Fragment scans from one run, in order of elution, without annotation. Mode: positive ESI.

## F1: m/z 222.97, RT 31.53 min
57.9410	4.2
65.9890	3.6
112.0848	3.8
124.8871	3.9
124.9996	12.3
133.8419	3.9
152.1133	4.5
160.9763	100.0
195.2273	3.8
199.2226	4.6

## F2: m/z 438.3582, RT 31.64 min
273.8177	12.8
375.3236	4.1
385.3089	38.3
403.3190	100.0
404.3225	5.1
421.3299	36.5

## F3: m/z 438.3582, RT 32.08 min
273.8178	3.8
375.3242	6.3
385.3089	27.5
403.3193	100.0
404.3231	6.0
421.3300	51.3
422.3297	3.0

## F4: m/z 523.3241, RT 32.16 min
273.8176	4.6
365.2650	25.2
366.2685	4.5
403.2806	9.7
463.3015	100.0
464.3048	24.6

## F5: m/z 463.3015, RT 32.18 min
273.8176	14.7
381.2987	10.4
403.2806	100.0
404.2840	21.2

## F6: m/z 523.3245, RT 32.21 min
365.2652	22.7
366.2686	4.6
403.2808	10.2
463.3017	100.0
464.3050	24.9

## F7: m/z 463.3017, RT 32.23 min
264.1031	3.4
273.8175	25.7
284.0777	3.6
329.4019	3.1
381.2998	11.0
403.2806	100.0
404.2843	21.6
448.3502	5.8

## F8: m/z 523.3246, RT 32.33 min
252.1865	3.9
264.1030	3.1
273.8178	28.5
284.0770	4.3
329.3853	3.7
365.2653	22.8
403.2810	7.5
448.3328	4.5
455.7932	3.4
463.3016	100.0
464.3053	26.9

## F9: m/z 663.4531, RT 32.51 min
273.8176	19.3
284.0769	3.2
448.3354	4.6
495.2667	4.1
551.3267	44.8
607.3893	100.0
608.3903	4.5
645.6036	4.6

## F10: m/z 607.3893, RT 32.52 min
252.1886	3.8
273.8177	23.0
284.0774	5.0
329.3903	3.5
448.3351	4.7
495.2640	26.7
551.3265	100.0

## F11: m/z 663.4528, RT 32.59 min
273.8174	18.6
448.3478	3.8
495.2658	5.1
551.3270	41.8
607.3893	100.0
608.3920	4.9
645.6171	3.9

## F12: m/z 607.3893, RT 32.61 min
272.0076	3.1
272.3110	5.2
272.7672	3.1
273.0503	6.0
273.8180	7.3
284.0780	3.8
329.3997	5.4
448.3466	4.8
495.2639	35.2
551.3268	100.0
587.1162	3.0

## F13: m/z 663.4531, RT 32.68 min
273.8176	17.0
448.3442	3.9
495.2666	4.3
551.3268	39.7
607.3891	100.0
608.3867	3.3
645.6120	3.4

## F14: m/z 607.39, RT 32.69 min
252.2066	3.1
273.8174	23.1
448.3663	4.4
495.2646	29.9
551.3266	100.0

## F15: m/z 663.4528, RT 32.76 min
273.8174	16.6
448.3374	3.3
495.2663	3.3
551.3262	41.6
607.3886	100.0
645.6030	4.0

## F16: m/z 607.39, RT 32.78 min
273.8179	21.9
284.0779	4.4
329.4057	3.5
448.3574	4.8
495.2638	29.3
551.3260	100.0

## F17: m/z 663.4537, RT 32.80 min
273.8176	17.2
284.0780	3.2
448.3476	3.2
495.2627	4.4
551.3267	40.6
607.3890	100.0
608.3907	3.5
645.6170	3.1

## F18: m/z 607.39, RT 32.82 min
273.8175	25.1
284.0771	4.0
448.3421	5.1
495.2654	28.5
551.3267	100.0

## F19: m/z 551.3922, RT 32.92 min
273.8177	10.2
327.1405	25.0
328.1448	3.2
439.2652	100.0
440.2685	20.2

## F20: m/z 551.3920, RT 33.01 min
215.0158	3.4
327.1405	23.8
439.2653	100.0
440.2687	22.8

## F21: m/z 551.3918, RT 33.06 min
215.0157	3.4
327.1401	25.6
328.1434	3.4
439.2647	100.0
440.2682	20.1

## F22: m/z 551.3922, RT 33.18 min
215.0157	3.3
327.1404	24.8
328.1439	3.6
439.2652	100.0
440.2686	23.4

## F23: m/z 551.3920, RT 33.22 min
327.1402	23.6
328.1436	3.6
439.2648	100.0
440.2683	22.8

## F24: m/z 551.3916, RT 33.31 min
327.1403	23.8
328.1438	3.7
439.2650	100.0
440.2684	22.1

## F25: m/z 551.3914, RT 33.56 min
215.0159	3.3
273.8178	8.3
327.1405	26.1
328.1436	4.2
439.2651	100.0
440.2685	21.2

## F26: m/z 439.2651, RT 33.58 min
215.0158	21.2
273.0508	3.0
327.1404	100.0
328.1439	12.2

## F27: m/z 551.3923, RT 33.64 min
273.8177	10.6
327.1403	25.1
439.2652	100.0
440.2687	20.0

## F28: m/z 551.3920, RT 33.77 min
215.0148	3.2
273.8174	3.7
327.1404	20.7
328.1436	3.6
439.2650	100.0
440.2686	19.8

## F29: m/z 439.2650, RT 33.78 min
215.0157	23.1
252.2088	3.5
264.1046	3.2
265.8951	3.6
273.8175	22.7
284.0784	4.7
327.1402	100.0
328.1436	9.7
368.1643	3.1

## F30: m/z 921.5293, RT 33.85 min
252.2091	6.4
264.1035	7.6
265.9642	7.7
273.8176	57.0
284.0782	9.9
288.0931	6.1
329.4090	6.5
360.8210	6.2
373.1523	6.0
412.7363	5.3
418.4213	4.9
448.3721	12.3
483.7588	5.4
625.2194	92.3
626.2253	7.3
643.2294	59.6
644.2341	12.2
645.6590	15.0
645.9185	5.7
677.1493	5.8
730.5942	5.3
735.7125	5.3
735.7583	5.0
744.1683	5.9
865.7024	5.6
897.6045	5.4
903.5143	100.0
904.5134	14.3

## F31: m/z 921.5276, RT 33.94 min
264.1037	7.6
264.8940	4.2
273.8174	51.9
284.0777	7.5
321.3606	4.8
325.6642	4.6
375.3037	5.6
382.7001	5.6
419.3624	4.6
429.0789	5.3
439.7548	5.2
448.3695	9.8
514.4430	4.6
520.0022	5.4
614.3210	5.4
625.2195	93.6
626.2265	11.2
643.2300	71.9
644.2326	17.9
645.6485	14.2
651.8510	8.5
674.8668	7.3
734.6309	5.2
813.2327	5.7
842.0173	8.6
903.5159	100.0
904.5144	17.6

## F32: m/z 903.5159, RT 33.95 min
252.2121	5.8
264.1024	7.1
265.7968	4.9
273.8177	59.9
284.0776	10.4
375.0225	5.9
448.3456	6.3
448.3766	8.6
472.2893	6.8
518.1806	5.4
584.6634	5.3
584.6944	4.6
625.2194	100.0
625.3635	6.0
645.6554	10.7
651.8530	8.4
715.4296	6.6
737.5374	6.3
796.2582	6.4
842.0410	7.1
858.2989	6.6
887.7073	5.4
890.5300	5.8

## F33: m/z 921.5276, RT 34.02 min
245.8888	4.7
252.2003	5.3
264.1036	7.4
273.8179	48.9
284.0793	9.9
290.1328	5.4
329.4071	9.4
334.9874	4.7
448.3577	10.3
518.4794	5.5
550.0251	4.5
567.2990	4.6
625.2193	84.5
639.9573	5.9
640.0532	4.4
643.2302	58.7
644.2325	6.4
645.6355	9.7
651.8747	7.8
653.6158	5.5
712.0346	5.6
815.1041	4.9
817.5400	5.7
842.0394	5.6
903.5159	100.0
904.5219	15.0

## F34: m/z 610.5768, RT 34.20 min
177.9426	4.3
218.0521	4.6
255.2319	7.7
265.0506	4.5
265.9499	6.8
272.0918	7.3
272.2508	6.1
272.2935	6.4
272.3241	8.8
272.8105	7.0
272.9585	6.1
273.0530	13.6
273.8174	13.9
283.2632	100.0
283.6863	5.6
284.0790	11.1
284.2663	13.5
311.2940	11.8
367.7784	5.4
413.9895	4.7
445.3430	5.8
448.3838	10.0
448.4142	4.7
529.0145	5.6
576.2964	5.1

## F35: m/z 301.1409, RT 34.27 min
96.8610	4.7
166.7952	4.9
171.0054	22.6
189.0159	100.0
190.0197	7.8
195.8088	5.1
214.9309	4.4
248.8754	5.8
252.2065	5.5
265.9454	5.5
271.7626	6.0
271.9890	4.8
272.2919	6.3
272.7320	5.8
272.7479	4.6
272.7646	8.2
272.7925	6.5
272.8312	8.1
273.0524	6.2
273.1140	5.3
273.8179	15.1
284.0794	9.5
298.0178	5.6

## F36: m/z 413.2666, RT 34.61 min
111.0272	4.1
120.9889	4.5
132.8618	4.0
170.1463	4.0
183.9571	4.6
189.0155	8.5
208.2334	4.6
225.7602	4.4
234.0160	4.2
252.2060	5.3
263.1444	4.0
265.8911	4.3
265.9885	4.3
272.2297	4.9
272.2411	4.3
272.8098	6.1
272.8597	5.9
272.9795	5.9
273.0496	12.5
273.3014	4.6
273.8177	12.5
281.2950	4.3
284.0775	9.9
301.1401	100.0
302.1439	14.3
319.3770	4.1
350.1487	4.9
398.2333	4.5

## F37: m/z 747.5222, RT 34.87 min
224.9045	5.2
239.8108	6.0
264.1039	8.8
266.0210	6.1
273.8174	57.0
284.0778	11.8
292.1487	6.5
294.0757	6.4
312.8213	5.7
339.8410	6.7
375.8290	6.6
396.6739	6.7
419.2268	5.6
420.2168	4.8
423.9162	5.9
448.3910	10.6
463.2496	100.0
464.2526	18.3
474.0443	5.2
492.8963	5.9
543.9630	6.4
547.7473	7.4
605.9665	6.1
645.6811	12.8
651.8578	8.8
660.4675	7.1
712.8254	7.5
747.5179	24.5

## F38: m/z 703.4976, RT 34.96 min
200.9097	6.2
207.0005	5.6
249.0824	6.4
264.1035	9.4
268.9006	6.1
271.1522	8.4
273.8175	66.7
284.0790	15.3
306.3495	6.9
324.9228	6.4
342.9926	6.4
370.1384	6.4
419.2234	100.0
420.2267	13.9
437.0999	6.0
444.9693	5.7
448.3752	13.8
466.6621	6.0
481.0899	8.5
492.4014	6.5
500.5082	6.3
565.9961	6.9
569.0176	6.1
615.4378	8.2
617.5620	7.7
645.6581	15.2
656.4199	6.3
703.4924	28.6

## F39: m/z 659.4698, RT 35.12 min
216.9531	6.3
242.0184	5.6
267.1305	6.9
271.7975	7.9
272.0322	8.3
272.1315	6.8
272.7205	9.9
272.8343	7.6
272.8671	6.5
272.9194	9.4
273.0512	13.0
273.8174	16.1
284.0788	10.6
317.3290	6.3
375.1977	100.0
376.2025	13.9
418.3354	7.1
448.2849	7.9
448.3691	14.7
521.8365	6.8
547.7379	7.8
571.4162	13.5
591.6880	6.8
594.9702	6.4
641.6694	6.7
645.6484	16.5

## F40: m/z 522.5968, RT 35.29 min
158.0560	6.2
176.0923	4.9
186.8235	4.5
190.1450	4.9
207.9638	4.6
218.9761	4.2
248.8161	4.7
252.2044	7.5
256.8817	4.7
264.1027	6.1
265.3320	4.1
265.9541	6.2
266.0959	4.3
270.3146	74.1
271.3181	13.7
273.8173	50.6
284.0780	12.0
295.7041	4.3
296.3259	5.0
298.3459	100.0
299.3481	20.1
323.2849	3.9
386.6543	5.5
423.8592	4.1
448.3639	9.7
457.9383	4.9
463.3014	20.7
505.4056	5.8

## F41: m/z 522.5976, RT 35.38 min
132.9969	3.2
164.0779	3.3
177.9451	3.4
211.8668	3.3
265.9191	3.4
270.3146	86.0
271.3179	11.8
272.1361	3.5
272.2558	3.0
272.2903	3.8
272.3137	4.0
272.8763	3.9
273.0524	4.4
273.8163	15.1
273.8419	3.6
278.0569	3.6
284.0764	6.0
294.2101	3.6
298.3458	100.0
299.3484	18.2
301.2927	3.1
365.2636	4.0
377.2665	3.4
448.3795	8.4
463.3002	16.6
486.9581	3.2
486.9707	3.1
505.4109	4.8

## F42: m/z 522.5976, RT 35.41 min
138.0958	3.2
153.0571	3.1
169.2088	3.4
265.9153	4.3
270.3148	74.2
271.3183	10.1
273.8175	31.4
273.9062	3.0
283.2241	3.3
284.0786	6.0
298.3459	100.0
299.3495	14.7
365.2652	4.8
424.5145	3.1
441.9756	4.2
446.7291	3.4
447.5488	3.0
448.3716	6.6
463.3020	15.5
464.3096	4.1
471.7531	3.5
505.4058	4.2
510.2098	3.6
522.5948	6.1

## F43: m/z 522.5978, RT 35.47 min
136.9057	4.7
152.9307	4.5
161.0242	4.9
164.8029	5.0
177.1831	6.5
226.9156	4.6
264.1042	9.9
270.3148	73.4
271.3192	12.7
273.8171	51.4
274.7258	4.9
274.7644	5.3
280.1431	4.6
284.0769	7.1
298.3458	100.0
299.3487	16.7
316.0956	4.6
335.9378	5.3
365.2677	6.3
374.6651	5.0
448.3685	13.5
463.3020	16.0
469.8687	4.4
481.5770	4.8
510.9956	6.1

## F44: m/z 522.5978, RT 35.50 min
141.1196	5.6
152.0293	5.1
155.0029	5.8
172.0363	5.2
176.8260	5.4
215.1597	5.9
252.2055	8.3
255.1823	5.5
270.3146	86.5
271.3178	12.7
273.8174	57.4
284.0776	10.8
298.3456	100.0
299.3486	22.8
356.7622	5.3
365.2646	7.1
448.3682	11.7
463.3022	26.3
522.5968	6.9

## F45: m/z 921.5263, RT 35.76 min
244.9286	6.1
252.1780	7.1
266.2133	5.4
273.8181	56.7
284.0792	8.3
286.9307	5.1
329.3746	10.5
447.4340	5.8
448.3141	12.0
512.2990	6.9
538.9144	5.0
545.7740	5.0
547.7454	5.6
625.2193	82.0
636.3516	5.3
643.2302	81.1
644.2297	9.9
645.5747	15.8
806.1376	9.3
817.5780	8.2
842.0227	5.5
880.9321	6.1
892.9088	5.0
903.5158	100.0
904.5200	17.2

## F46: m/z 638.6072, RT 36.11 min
249.9605	3.7
252.1975	5.2
264.1035	5.0
265.9051	3.6
273.8175	36.7
274.8391	3.4
275.1292	3.9
283.2624	79.5
284.0783	7.3
284.2664	11.0
311.2936	100.0
312.2961	17.3
317.2131	3.2
325.1239	3.3
329.3984	4.6
373.1499	3.9
403.9057	3.7
448.3494	6.6
481.3313	3.5
498.5219	3.7
509.2998	3.1
565.0468	3.7
610.6115	3.9
622.6566	3.6

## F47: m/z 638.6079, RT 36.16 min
252.2021	3.4
273.8175	25.6
283.2623	73.4
284.0767	4.6
284.2655	10.5
311.2935	100.0
312.2968	12.5
321.3534	4.0
329.4103	3.2
448.3611	5.2
547.7395	3.9

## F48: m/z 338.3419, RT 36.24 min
135.1158	3.0
149.1320	3.7
177.1632	4.5
212.1996	3.8
240.2315	4.3
252.2097	3.2
254.2464	6.2
268.2630	5.1
273.0511	4.2
273.8184	5.4
282.2789	3.8
303.3033	62.0
304.3065	8.1
321.3138	100.0
322.3177	13.1

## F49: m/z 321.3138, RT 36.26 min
75.1104	5.3
88.8947	5.3
93.9049	5.7
101.8946	6.5
118.9659	5.1
138.0564	4.9
159.1674	5.4
180.7808	6.0
201.7846	5.8
252.2061	7.8
273.8173	57.6
284.0781	8.1
303.3035	100.0
311.3140	5.9

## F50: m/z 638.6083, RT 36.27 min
264.1021	3.4
273.8171	33.3
283.2621	72.9
284.0769	6.4
284.2660	8.8
311.2933	100.0
312.2967	16.1
356.3529	4.5
406.2260	3.2
448.3723	5.7
450.2243	3.4
476.3232	3.0
484.8836	3.6
573.7120	3.1

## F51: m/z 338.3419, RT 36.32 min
163.1475	3.1
198.1848	4.2
212.2003	4.1
226.2160	4.3
240.2319	5.4
254.2469	7.0
268.2628	5.6
273.8174	14.6
282.2786	3.8
303.3036	68.5
304.3069	5.8
321.3140	100.0
322.3174	7.9

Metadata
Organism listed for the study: Bacteria
Mass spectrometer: LTQ Orbitrap
Material: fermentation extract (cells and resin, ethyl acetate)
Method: LTQ Orbitrap positive mode
Medium: ISP-2 broth with sea salt
Strain: isolate KP077
Project: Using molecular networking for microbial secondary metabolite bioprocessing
